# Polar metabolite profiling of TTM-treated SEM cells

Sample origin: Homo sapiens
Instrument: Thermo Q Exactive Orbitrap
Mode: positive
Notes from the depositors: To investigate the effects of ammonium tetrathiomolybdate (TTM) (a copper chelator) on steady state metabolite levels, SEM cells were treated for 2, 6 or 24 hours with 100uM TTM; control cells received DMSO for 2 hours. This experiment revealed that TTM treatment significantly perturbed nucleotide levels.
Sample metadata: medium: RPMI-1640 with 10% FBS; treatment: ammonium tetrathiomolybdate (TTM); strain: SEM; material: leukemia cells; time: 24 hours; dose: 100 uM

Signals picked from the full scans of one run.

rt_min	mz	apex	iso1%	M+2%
3.63	268.105	7.5e5	-	-
3.63	245.066	2.3e5	-	-
3.63	569.961	2.2e5	-	-
3.63	197.073	1.4e5	-	-
3.63	227.067	1.3e5	-	-
3.63	680.481	1.3e5	-	-
3.63	213.124	1.2e5	-	-
3.65	291.253	1.5e5	-	-
3.65	813.621	1.5e5	-	-
3.65	196.127	1.5e5	-	-
3.67	240.153	1.3e5	-	-
3.67	242.285	1.2e5	-	-
3.69	336.110	3.7e5	-	-
3.69	112.095	2.1e5	-	-
3.69	814.689	1.3e5	-	-
3.71	283.093	2.4e5	-	-
3.71	190.050	1.7e5	-	-
3.71	337.103	1.6e5	-	-
3.71	275.124	1.4e5	-	-
3.71	403.307	1.3e5	-	-
3.71	420.319	1.2e5	-	-
3.71	253.119	1.2e5	-	-
3.71	791.565	1.2e5	-	-
3.73	492.986	2.7e5	-	-
3.73	180.087	1.5e5	-	-
3.73	265.082	1.4e5	-	-
3.73	336.311	1.3e5	-	-
3.73	166.071	9.1e4	-	-
3.76	184.109	1.4e5	-	-
3.76	193.061	1.2e5	-	-
3.76	142.123	9.7e4	-	-
3.78	185.086	7.9e5	-	-
3.78	113.068	1.6e5	-	-
3.78	285.055	1.5e5	-	-
3.78	512.417	1.4e5	-	-
3.80	869.947	4.5e5	-	-
3.80	74.060	2.4e5	-	-
3.80	782.571	2.1e5	-	-
3.80	570.459	1.8e5	-	-
3.80	871.945	1.7e5	-	-
3.80	274.275	1.3e5	-	-
3.80	268.130	1.1e5	-	-
3.82	156.077	1.7e5	-	-
3.82	124.076	9.5e4	-	-
3.82	197.129	9.4e4	-	-
3.84	185.106	2.0e5	-	-
3.84	259.093	1.3e5	-	-
3.84	154.087	1.2e5	-	-
3.86	172.097	1.9e5	-	-
3.86	468.390	1.6e5	-	-
3.86	904.592	1.6e5	-	-
3.86	152.035	1.4e5	-	-
3.86	217.119	1.4e5	-	-
3.86	279.098	1.3e5	-	-
3.86	116.107	1.1e5	-	-
3.88	210.093	1.4e5	-	-
3.88	253.082	1.4e5	-	-
3.90	163.076	1.8e5	-	-
3.90	394.354	1.4e5	-	-
3.90	187.093	9.6e4	-	-
3.92	157.069	3.4e5	-	-
3.92	168.114	2.4e5	-	-
3.92	228.098	2.2e5	-	-
3.92	769.558	1.6e5	-	-
3.94	143.075	6.2e5	-	-
3.94	113.075	3.6e5	-	-
3.94	314.087	3.3e5	-	-
3.94	311.124	1.6e5	-	-
3.94	110.060	1.4e5	-	-
3.94	171.085	1.2e5	-	-
3.94	198.113	1.1e5	-	-
3.94	222.097	1.1e5	-	-
3.96	134.118	3.4e5	-	-
3.96	376.260	1.9e5	-	-
3.96	526.433	1.9e5	-	-
3.96	148.087	1.8e5	-	-
3.96	834.601	1.6e5	-	-
3.96	157.134	1.5e5	-	-
3.96	284.077	1.5e5	-	-
3.96	272.186	1.3e5	-	-
3.96	163.051	1.1e5	-	-
3.96	223.072	9.7e4	-	-
3.98	147.056	1.1e5	-	-
3.98	274.275	1.0e5	-	-
3.99	143.090	5.9e5	-	-
3.99	414.036	4.7e5	-	-
3.99	221.060	2.7e5	-	-
3.99	259.045	2.7e5	-	-
3.99	452.396	1.8e5	-	-
3.99	724.529	1.8e5	-	-
3.99	457.304	1.5e5	-	-
3.99	126.068	1.1e5	-	-
3.99	155.118	1.1e5	-	-
3.99	158.166	1.1e5	-	-
4.01	176.092	6.0e5	-	-
4.01	143.091	3.4e5	-	-
4.01	143.071	1.9e5	-	-
4.01	123.081	1.0e5	-	-
4.03	220.082	5.7e5	-	-
4.03	258.081	1.9e5	-	-
4.03	745.559	1.8e5	-	-
4.03	770.570	1.8e5	-	-
4.03	281.140	1.7e5	-	-
4.03	785.590	1.7e5	-	-
4.03	156.139	1.4e5	-	-
4.03	226.160	1.3e5	-	-
4.03	94.053	1.2e5	-	-
4.03	260.077	1.2e5	-	-
4.05	790.562	2.9e5	73	-
4.05	144.175	2.3e5	-	-
4.05	241.100	2.3e5	-	-
4.05	413.970	2.1e5	-	-
4.05	238.093	1.7e5	-	-
4.05	294.114	1.7e5	-	-
4.05	96.045	1.6e5	-	-
4.05	170.101	1.5e5	-	-
4.05	751.548	1.4e5	-	-
4.05	773.626	1.3e5	-	-
4.05	330.119	1.0e5	-	-
4.07	112.040	5.2e5	-	-
4.07	538.521	2.4e5	-	-
4.07	301.104	1.6e5	-	-
4.07	667.029	1.6e5	-	-
4.07	806.571	1.5e5	-	-
4.07	408.369	1.3e5	-	-
4.07	136.022	1.3e5	-	-
4.07	332.150	1.3e5	-	-
4.07	358.369	1.2e5	-	-
4.07	84.064	1.2e5	-	-
4.07	140.035	1.2e5	-	-
4.09	200.092	8.2e5	-	-
4.09	217.082	3.7e5	-	-
4.09	870.949	1.8e5	-	-
4.09	210.134	1.3e5	-	-
4.09	80.050	1.2e5	-	-
4.11	295.110	8.6e5	22	-
4.11	750.544	1.7e5	-	-
4.11	189.088	1.5e5	-	-
4.11	399.084	1.5e5	-	-
4.11	292.103	1.2e5	-	-
4.11	259.129	9.5e4	-	-
4.13	706.540	1.5e5	-	-
4.13	217.108	1.3e5	-	-
4.13	193.061	1.2e5	-	-
4.13	245.066	1.1e5	-	-
4.13	143.063	9.8e4	-	-
4.15	214.119	1.5e5	-	-
4.15	814.976	1.5e5	-	-
4.15	90.092	1.2e5	-	-
4.15	96.064	1.0e5	-	-
4.15	205.091	9.1e4	-	-
4.17	218.139	8.3e5	15	-
4.17	252.107	3.2e5	-	-
4.17	288.128	2.6e5	-	-
4.17	705.589	1.5e5	-	-
4.17	146.081	1.3e5	-	-
4.17	213.124	1.2e5	-	-
4.17	813.620	1.2e5	-	-
4.17	123.092	1.2e5	-	-
4.17	663.456	1.2e5	-	-
4.17	124.076	1.1e5	-	-
4.17	354.120	1.0e5	-	-
4.17	475.014	1.0e5	-	-
4.17	443.042	9.7e4	-	-
4.19	158.191	3.8e5	-	-
4.19	718.540	1.5e5	-	-
4.19	403.306	1.0e5	-	-
4.21	164.082	2.4e5	-	-
4.21	338.342	2.2e5	-	-
4.21	170.118	1.2e5	-	-
4.21	154.087	1.1e5	-	-
4.22	442.039	5.7e5	-	-
4.22	191.082	3.0e5	-	-
4.22	221.056	2.5e5	-	-
4.22	722.512	1.0e5	-	-
4.22	862.626	9.2e4	-	-
4.24	229.090	1.3e5	-	-
4.24	184.097	1.1e5	-	-
4.24	229.200	1.0e5	-	-
4.26	122.060	4.3e5	-	-
4.26	241.155	3.1e5	-	-
4.26	265.082	1.5e5	-	-
4.26	154.045	1.1e5	-	-
4.26	251.165	1.0e5	-	-
4.26	115.076	9.3e4	-	-
4.26	331.003	8.9e4	-	-
4.28	247.101	1.7e5	-	-
4.28	272.125	1.3e5	-	-
4.28	412.938	1.2e5	-	-
4.28	130.063	1.1e5	-	-
4.28	148.061	9.9e4	-	-
4.28	293.196	9.8e4	-	-
4.30	224.056	6.0e5	-	-
4.30	205.065	1.6e5	-	-
4.30	355.064	1.4e5	-	-
4.30	243.062	1.4e5	-	-
4.30	154.074	1.2e5	-	-
4.30	172.097	9.4e4	-	-
4.30	312.108	8.4e4	-	-
4.32	129.105	3.4e5	-	-
4.32	244.101	1.1e5	-	-
4.32	84.064	9.6e4	-	-
4.32	181.061	9.3e4	-	-
4.34	264.079	1.4e5	-	-
4.34	109.102	1.3e5	-	-
4.34	230.140	1.2e5	-	-
4.34	123.092	1.2e5	-	-
4.34	101.060	1.0e5	-	-
4.36	200.056	9.2e5	13	-
4.36	154.070	1.1e5	-	-
4.36	123.081	8.9e4	-	-
4.38	138.055	8.0e5	-	-
4.38	357.130	3.5e5	-	-
4.38	830.908	1.1e5	-	-
4.38	190.098	1.0e5	-	-
4.40	135.056	3.3e5	-	-
4.40	182.094	1.6e5	-	-
4.42	328.140	5.3e5	-	-
4.42	251.047	1.1e5	-	-
4.42	254.103	1.0e5	-	-
4.42	296.077	8.7e4	-	-
4.44	89.997	7.9e5	-	-
4.44	182.045	3.7e5	-	-
4.44	810.058	1.5e5	-	-
4.44	278.248	9.4e4	-	-
4.44	356.098	8.4e4	-	-
4.45	202.085	3.8e5	-	-
4.45	158.082	3.3e5	-	-
4.45	117.066	2.9e5	-	-
4.45	459.069	1.7e5	-	-
4.45	177.066	1.3e5	-	-
4.45	326.088	8.7e4	-	-
4.47	223.072	1.1e5	-	-
4.49	201.078	3.9e5	-	-
4.49	185.082	2.4e5	-	-
4.49	128.071	2.2e5	-	-
4.49	313.120	1.0e5	-	-
4.49	380.338	9.5e4	-	-
4.51	186.088	9.1e5	-	-
4.51	537.168	8.1e4	-	-
4.53	221.093	9.2e5	-	-
4.53	169.085	1.2e5	-	-
4.53	344.229	1.1e5	-	-
4.53	254.114	9.8e4	-	-
4.53	159.150	9.8e4	-	-
4.53	90.092	9.2e4	-	-
4.53	198.113	8.2e4	-	-
4.55	233.093	2.9e5	-	-
4.55	289.092	1.2e5	-	-
4.55	300.202	8.5e4	-	-
4.57	413.970	4.1e5	-	-
4.57	418.010	2.9e5	-	-
4.57	185.101	2.9e5	-	-
4.57	420.320	9.1e4	-	-
4.59	143.076	2.2e5	-	-
4.59	206.045	1.5e5	-	-
4.59	134.082	1.1e5	-	-
4.59	228.233	9.6e4	-	-
4.61	128.102	6.6e5	-	-
4.61	185.084	2.8e5	-	-
4.61	103.055	1.6e5	-	-
4.61	256.176	1.3e5	-	-
4.61	199.117	8.6e4	-	-
4.63	111.081	5.2e5	-	-
4.63	185.086	1.7e5	-	-
4.63	158.090	1.7e5	-	-
4.63	704.580	1.1e5	-	-
4.65	80.050	8.1e4	-	-
4.66	185.104	1.0e5	-	-
4.66	384.296	9.4e4	-	-
4.70	413.962	2.4e5	-	-
4.72	150.075	1.2e5	-	-
4.72	90.218	1.1e5	-	-
4.72	236.113	8.5e4	-	-
4.72	114.068	8.0e4	-	-
4.74	201.078	2.8e5	-	-
4.74	148.061	8.5e4	-	-
4.76	414.030	6.5e5	-	-
4.76	379.973	3.3e5	-	-
4.76	814.977	1.6e5	-	-
4.76	168.158	9.0e4	-	-
4.76	123.081	8.8e4	-	-
4.78	184.080	6.0e5	-	-
4.78	414.045	3.7e5	-	-
4.78	140.080	1.6e5	-	-
4.78	201.100	1.2e5	-	-
4.78	161.092	1.0e5	-	-
4.78	200.104	8.7e4	-	-
4.80	227.084	2.6e5	-	-
4.80	395.996	1.9e5	-	-
4.80	120.068	1.1e5	-	-
4.80	159.150	1.1e5	-	-
4.80	680.482	8.0e4	-	-
4.82	152.082	2.6e5	-	-
4.82	103.501	2.1e5	-	-
4.84	89.997	6.9e5	-	-
4.84	89.996	5.6e5	-	-
4.84	198.088	3.1e5	-	-
4.84	396.981	2.7e5	-	-
4.84	310.130	2.5e5	-	-
4.84	201.080	2.3e5	-	-
4.84	90.109	2.2e5	-	-
4.84	90.107	1.5e5	-	-
4.86	315.119	3.6e5	-	-
4.86	380.966	2.4e5	-	-
4.88	154.050	7.7e5	-	-
4.88	309.128	6.0e5	-	-
4.88	364.991	3.4e5	-	-
4.88	331.114	2.3e5	-	-
4.88	403.007	2.3e5	-	-
4.88	194.093	2.1e5	-	-
4.88	265.083	1.9e5	-	-
4.90	244.082	9.0e5	15	-
4.90	199.072	6.8e5	-	-
4.90	170.045	6.2e5	-	-
4.90	272.077	5.5e5	-	-
4.90	180.066	5.4e5	-	-
4.90	201.078	3.1e5	-	-
4.90	226.132	2.9e5	-	-
4.90	273.061	2.7e5	-	-
4.90	240.098	2.3e5	-	-
4.90	222.077	2.3e5	-	-
4.90	296.077	2.1e5	-	-
4.90	315.072	2.0e5	-	-
4.90	288.072	1.9e5	-	-
4.90	226.083	1.9e5	-	-
4.90	160.043	1.8e5	-	-
4.90	218.067	1.6e5	-	-
4.90	223.108	1.4e5	-	-
4.91	172.097	8.2e5	-	-
4.91	123.056	7.2e5	-	-
4.91	240.087	5.8e5	-	-
4.91	146.981	4.1e5	-	-
4.91	260.077	3.8e5	-	-
4.91	290.088	3.8e5	-	-
4.91	207.077	3.7e5	-	-
4.91	297.109	3.2e5	-	-
4.91	330.083	2.8e5	-	-
4.91	199.984	2.1e5	-	-
4.91	208.065	1.9e5	-	-
4.91	272.113	1.8e5	-	-
4.91	248.077	1.7e5	-	-
4.91	116.144	1.7e5	-	-
4.91	303.072	1.6e5	-	-
4.91	177.066	1.6e5	-	-
4.91	193.061	1.5e5	-	-
4.91	190.050	1.4e5	-	-
4.91	293.196	1.3e5	-	-
4.91	320.135	1.2e5	-	-
4.93	345.088	3.6e5	-	-
4.93	168.012	2.6e5	-	-
4.93	182.082	2.3e5	-	-
4.93	175.100	2.1e5	-	-
4.93	181.050	1.6e5	-	-
4.93	181.061	1.4e5	-	-
4.93	312.108	1.4e5	-	-
4.93	175.080	1.0e5	-	-
4.95	114.075	5.7e5	-	-
4.95	199.108	5.7e5	-	-
4.95	252.087	4.5e5	-	-
4.95	173.082	4.1e5	-	-
4.95	166.050	2.8e5	-	-
4.95	151.087	2.8e5	-	-
4.95	118.065	2.4e5	-	-
4.95	201.097	2.3e5	-	-
4.95	266.067	2.1e5	-	-
4.95	320.098	2.1e5	-	-
4.95	137.046	1.7e5	-	-
4.95	152.035	1.6e5	-	-
4.95	199.089	1.6e5	-	-
4.95	164.082	1.4e5	-	-
4.95	271.082	1.3e5	-	-
4.95	317.088	1.2e5	-	-
4.95	109.101	1.2e5	-	-
4.95	342.083	1.2e5	-	-
4.95	310.093	1.1e5	-	-
4.97	173.099	7.9e5	-	-
4.97	256.083	6.4e5	-	-
4.97	268.082	3.6e5	-	-
4.97	313.104	3.1e5	-	-
4.97	301.121	2.7e5	-	-
4.97	238.072	2.5e5	-	-
4.97	493.982	2.1e5	-	-
4.97	126.079	2.1e5	-	-
4.97	452.396	1.6e5	-	-
4.97	302.124	1.5e5	-	-
4.97	226.160	1.5e5	-	-
4.97	205.091	1.4e5	-	-
4.97	194.045	1.4e5	-	-
4.97	339.119	1.1e5	-	-
4.97	117.066	1.1e5	-	-
4.99	108.068	6.1e5	-	-
4.99	242.067	5.4e5	-	-
4.99	256.176	1.7e5	-	-
4.99	142.062	1.5e5	-	-
4.99	395.128	1.0e5	-	-
5.01	196.061	6.9e5	-	-
5.01	234.145	6.9e5	-	-
5.01	336.024	6.7e5	-	-
5.01	245.066	5.8e5	-	-
